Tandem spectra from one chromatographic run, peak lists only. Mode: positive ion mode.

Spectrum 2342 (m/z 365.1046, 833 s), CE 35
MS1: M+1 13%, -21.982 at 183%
# m/z, RelativeIntensity
203.0658, 156
245.0919, 44
275.2650, 57
305.1084, 1000
347.2231, 850

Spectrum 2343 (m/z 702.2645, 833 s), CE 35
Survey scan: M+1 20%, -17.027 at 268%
# m/z, RelativeIntensity
343.1793, 194
381.1473, 196
648.4949, 155
684.8635, 461
689.2495, 1000

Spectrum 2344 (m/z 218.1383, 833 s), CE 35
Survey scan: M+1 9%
# m/z, RelativeIntensity
84.9522, 377
159.0146, 1000

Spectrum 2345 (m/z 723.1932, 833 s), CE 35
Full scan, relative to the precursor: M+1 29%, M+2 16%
# m/z, RelativeIntensity
381.2302, 1000
382.1765, 656
414.3048, 97
468.2000, 135
486.2014, 216
503.7933, 289
504.4568, 180
515.7117, 259
544.0129, 186
570.7808, 63
626.0554, 63
628.2435, 277
680.1710, 90
705.4009, 79

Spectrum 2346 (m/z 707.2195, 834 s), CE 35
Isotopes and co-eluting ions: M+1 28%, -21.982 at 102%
# m/z, RelativeIntensity
365.1299, 1000
366.1737, 388

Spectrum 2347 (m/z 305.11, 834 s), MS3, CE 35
# m/z, RelativeIntensity
245.0105, 1000
275.2268, 53

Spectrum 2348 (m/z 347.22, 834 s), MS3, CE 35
# m/z, RelativeIntensity
183.0965, 82
185.0418, 1000
191.1772, 53
203.1730, 803
230.9991, 75
261.1600, 45
287.1039, 139
317.1310, 317
318.8287, 74
329.1403, 47

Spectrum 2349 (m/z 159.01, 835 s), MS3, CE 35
# m/z, RelativeIntensity
84.9516, 1000

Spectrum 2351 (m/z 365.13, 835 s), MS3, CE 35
# m/z, RelativeIntensity
123.9324, 48
203.0683, 150
305.1290, 1000
306.1082, 94
347.2300, 866

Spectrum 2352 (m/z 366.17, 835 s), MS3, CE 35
# m/z, RelativeIntensity
243.6358, 152
305.2958, 158
306.0568, 365
348.3761, 1000

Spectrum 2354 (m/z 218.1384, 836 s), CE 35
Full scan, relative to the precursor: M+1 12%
# m/z, RelativeIntensity
84.8792, 312
158.9369, 1000

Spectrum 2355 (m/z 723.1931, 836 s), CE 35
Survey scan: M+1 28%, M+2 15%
# m/z, RelativeIntensity
329.2328, 299
381.0757, 1000
382.0649, 421
424.2363, 280
486.5582, 703
532.1692, 196
552.3619, 516
553.4774, 315
626.0356, 659
627.2040, 459
632.0771, 423
650.4925, 618
675.0305, 488
705.7535, 460

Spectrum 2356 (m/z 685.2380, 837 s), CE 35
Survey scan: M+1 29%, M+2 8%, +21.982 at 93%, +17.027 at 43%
# m/z, RelativeIntensity
326.1000, 166
342.9152, 634
458.4482, 112
493.8279, 589
503.3779, 513
521.3747, 274
595.6443, 382
639.8243, 425
649.4780, 410
650.1043, 1000
667.9258, 636

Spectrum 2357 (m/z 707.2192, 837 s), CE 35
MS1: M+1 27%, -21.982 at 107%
# m/z, RelativeIntensity
365.1495, 1000
366.2737, 376

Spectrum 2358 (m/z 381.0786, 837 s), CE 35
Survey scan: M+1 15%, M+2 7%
# m/z, RelativeIntensity
262.2253, 742
278.7949, 385
294.0331, 168
297.0828, 161
317.7274, 216
321.1942, 229
326.0765, 531
331.3263, 847
340.0463, 482
364.1744, 290
366.1140, 179
366.9882, 449
373.2639, 1000
376.4164, 222

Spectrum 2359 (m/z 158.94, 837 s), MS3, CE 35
# m/z, RelativeIntensity
84.8826, 1000
140.7991, 49

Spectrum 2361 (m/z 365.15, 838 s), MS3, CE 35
# m/z, RelativeIntensity
168.1377, 193
202.7499, 125
204.1217, 45
245.0554, 243
305.1767, 1000
305.9518, 230
335.2383, 192
347.2304, 668

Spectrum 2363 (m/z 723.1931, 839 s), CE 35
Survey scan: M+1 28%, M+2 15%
# m/z, RelativeIntensity
381.2715, 117
382.3402, 206
468.1065, 61
485.7874, 64
566.5051, 169
573.0671, 58
589.2977, 54
625.9842, 1000
627.2355, 208
706.3019, 96

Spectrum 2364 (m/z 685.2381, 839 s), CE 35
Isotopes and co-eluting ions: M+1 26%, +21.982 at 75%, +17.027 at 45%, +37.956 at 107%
# m/z, RelativeIntensity
331.9981, 173
355.3253, 439
376.9478, 871
477.1144, 710
493.5817, 381
505.6960, 1000
543.9233, 172
593.5298, 720
596.2071, 201
599.9844, 191
637.5379, 770
641.6844, 569
649.8125, 688
667.5878, 223

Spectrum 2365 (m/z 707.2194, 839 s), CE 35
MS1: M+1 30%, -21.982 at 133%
# m/z, RelativeIntensity
365.2172, 1000
366.0897, 671

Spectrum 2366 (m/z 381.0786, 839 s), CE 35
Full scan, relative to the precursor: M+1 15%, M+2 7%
# m/z, RelativeIntensity
215.0669, 92
215.7584, 70
242.0506, 114
262.0573, 105
262.9727, 89
324.3267, 82
327.9235, 100
337.6908, 132
351.7196, 214
356.2310, 77
363.4254, 74
364.0723, 202
365.1980, 592
373.3448, 1000

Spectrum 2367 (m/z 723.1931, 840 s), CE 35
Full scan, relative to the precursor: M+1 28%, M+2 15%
# m/z, RelativeIntensity
383.0867, 515
472.3494, 95
476.3842, 345
487.1989, 174
504.3043, 1000
530.8231, 183
533.1727, 499
553.3164, 415
565.5925, 204
566.8519, 65
591.4970, 267
627.1952, 787
706.5414, 112

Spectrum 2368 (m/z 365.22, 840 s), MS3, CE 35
# m/z, RelativeIntensity
164.4865, 116
305.0537, 750
347.2128, 1000

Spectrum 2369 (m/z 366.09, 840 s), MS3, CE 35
# m/z, RelativeIntensity
181.5224, 127
306.2482, 1000
348.2453, 965

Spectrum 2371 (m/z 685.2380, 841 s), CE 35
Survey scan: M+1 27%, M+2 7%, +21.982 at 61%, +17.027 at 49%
# m/z, RelativeIntensity
342.9523, 232
398.2860, 129
493.9459, 78
497.0975, 72
506.0930, 58
587.6486, 81
668.1060, 1000

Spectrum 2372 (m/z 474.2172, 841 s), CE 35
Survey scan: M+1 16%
# m/z, RelativeIntensity
145.0210, 61
162.9330, 372
270.9039, 44
289.2674, 71
324.1614, 161
324.9553, 912
342.9923, 1000
456.2585, 143
466.1439, 56
469.2415, 134

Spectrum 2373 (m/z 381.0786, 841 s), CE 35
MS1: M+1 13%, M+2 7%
# m/z, RelativeIntensity
132.1193, 89
202.1707, 65
203.0905, 52
215.8264, 74
233.9893, 120
276.2520, 55
277.8197, 90
310.1674, 208
322.2519, 100
338.1183, 153
340.1629, 124
363.7822, 63
365.2145, 81
373.3641, 1000

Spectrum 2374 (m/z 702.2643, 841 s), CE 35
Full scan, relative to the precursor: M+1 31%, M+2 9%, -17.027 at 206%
# m/z, RelativeIntensity
458.4090, 117
554.2628, 41
571.4791, 174
589.6187, 40
659.6208, 45
686.4493, 1000

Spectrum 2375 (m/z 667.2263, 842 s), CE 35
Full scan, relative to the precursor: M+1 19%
# m/z, RelativeIntensity
325.0835, 373
343.1644, 1000
394.3430, 109
409.1740, 92
487.0052, 347
504.9937, 250
566.9019, 109
568.9794, 198
649.1247, 226
658.5018, 84

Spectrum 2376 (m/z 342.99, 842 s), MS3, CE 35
# m/z, RelativeIntensity
162.7653, 630
324.6095, 1000

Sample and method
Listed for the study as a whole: food metagenome, blank sample
Acquired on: LTQ-FT (Thermo Fisher Scientific)
This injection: food: Yogurt; organism: food metagenome
Dataset: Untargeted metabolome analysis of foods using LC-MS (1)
